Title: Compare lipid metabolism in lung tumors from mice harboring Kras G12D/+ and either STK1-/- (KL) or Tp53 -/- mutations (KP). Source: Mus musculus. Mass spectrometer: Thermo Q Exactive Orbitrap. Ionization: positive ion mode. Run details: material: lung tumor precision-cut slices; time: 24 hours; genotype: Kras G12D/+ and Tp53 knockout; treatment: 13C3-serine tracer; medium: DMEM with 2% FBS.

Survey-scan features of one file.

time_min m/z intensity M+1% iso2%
11.97 882.601 1.3e6 - -
11.97 815.555 8.8e5 - -
11.97 1463.086 8.5e5 - -
11.97 700.528 7.9e5 - -
11.97 699.516 5.7e5 - -
11.98 1548.098 4.8e6 - -
11.98 928.833 2.5e6 - -
11.98 1509.163 2.0e6 107 -
11.98 730.574 1.7e6 29 -
11.98 752.728 1.1e6 - -
11.98 1572.099 1.1e6 134 -
11.98 649.498 9.6e5 - -
11.98 932.845 9.2e5 - -
11.98 650.512 7.8e5 - -
11.98 1598.115 7.0e5 - -
11.98 683.597 6.8e5 - -
11.99 1616.162 5.2e6 79 46
11.99 1528.129 3.9e6 69 -
11.99 768.590 3.7e6 58 -
11.99 830.567 3.3e6 50 -
11.99 1474.123 3.1e6 - -
11.99 1476.136 2.9e6 - -
11.99 1506.051 2.9e6 77 -
11.99 522.597 2.4e6 - -
11.99 750.597 1.6e6 - -
11.99 1187.751 1.2e6 69 -
11.99 781.621 1.2e6 - -
11.99 755.578 9.9e5 - -
11.99 822.746 7.6e5 - -
11.99 812.521 6.8e5 - -
11.99 894.754 6.1e5 - -
11.99 996.796 5.0e5 - -
12.00 1574.112 3.3e6 83 42
12.00 1554.147 2.9e6 112 51
12.00 1483.051 2.7e6 - -
12.00 712.528 2.2e6 56 -
12.00 921.773 2.1e6 - -
12.00 1559.178 1.3e6 68 -
12.00 970.785 1.2e6 90 -
12.00 896.770 1.0e6 72 -
12.00 1486.082 9.5e5 - -
12.00 1466.055 9.0e5 - -
12.00 836.543 8.8e5 - -
12.00 866.590 8.1e5 - -
12.00 633.581 4.9e5 - -
12.01 859.653 5.1e6 68 29
12.01 872.761 4.5e6 - -
12.01 1532.065 3.0e6 115 60
12.01 1535.177 1.7e6 116 42
12.01 1512.099 1.4e6 86 -
12.01 847.757 1.2e6 - -
12.01 1483.142 9.1e5 68 -
12.01 933.848 6.3e5 - -
12.01 838.558 5.9e5 - -
12.02 1530.146 4.8e6 100 55
12.02 815.992 3.5e6 82 -
12.02 788.519 2.5e6 52 -
12.02 861.810 1.0e6 - -
12.02 886.822 1.0e6 61 -
12.02 1557.076 8.8e5 - -
12.02 531.462 7.8e5 - -
12.02 1497.164 5.6e5 - -
12.03 1508.065 4.3e6 70 39
12.03 1526.107 4.2e6 57 -
12.03 889.021 3.9e6 78 -
12.03 704.522 3.9e6 49 -
12.03 1475.128 2.7e6 - -
12.03 1265.846 2.6e6 72 37
12.03 804.574 1.8e6 64 -
12.03 903.533 9.1e5 - -
12.03 726.544 7.7e5 - -
12.03 930.841 7.6e5 - -
12.03 1515.066 6.6e5 81 -
12.04 719.605 3.4e6 47 24
12.04 625.519 2.7e6 49 -
12.04 601.519 2.4e6 56 -
12.04 1484.060 1.7e6 74 -
12.04 1630.978 1.5e6 80 57
12.04 1498.125 1.4e6 116 -
12.04 873.764 1.1e6 - -
12.04 734.966 9.1e5 - -
12.04 753.731 6.8e5 - -
12.04 804.611 5.7e5 - -
12.04 657.235 2.6e6 32 -
12.04 1777.036 1.6e6 122 -
12.04 1462.122 1.4e6 100 60
12.04 523.600 1.0e6 - -
12.04 984.895 8.7e5 69 -
12.04 806.988 8.5e5 82 -
12.04 922.776 7.8e5 - -
12.04 904.591 7.1e5 - -
12.04 724.681 5.4e5 - -
12.04 1581.165 4.9e5 - -
12.05 890.526 1.2e6 - -
12.05 1657.997 6.6e5 - -
12.05 1416.042 5.3e5 - -
12.06 902.029 3.3e6 132 -
12.06 828.999 3.0e6 96 -
12.06 1291.861 2.2e6 64 -
12.06 974.750 1.6e6 39 -
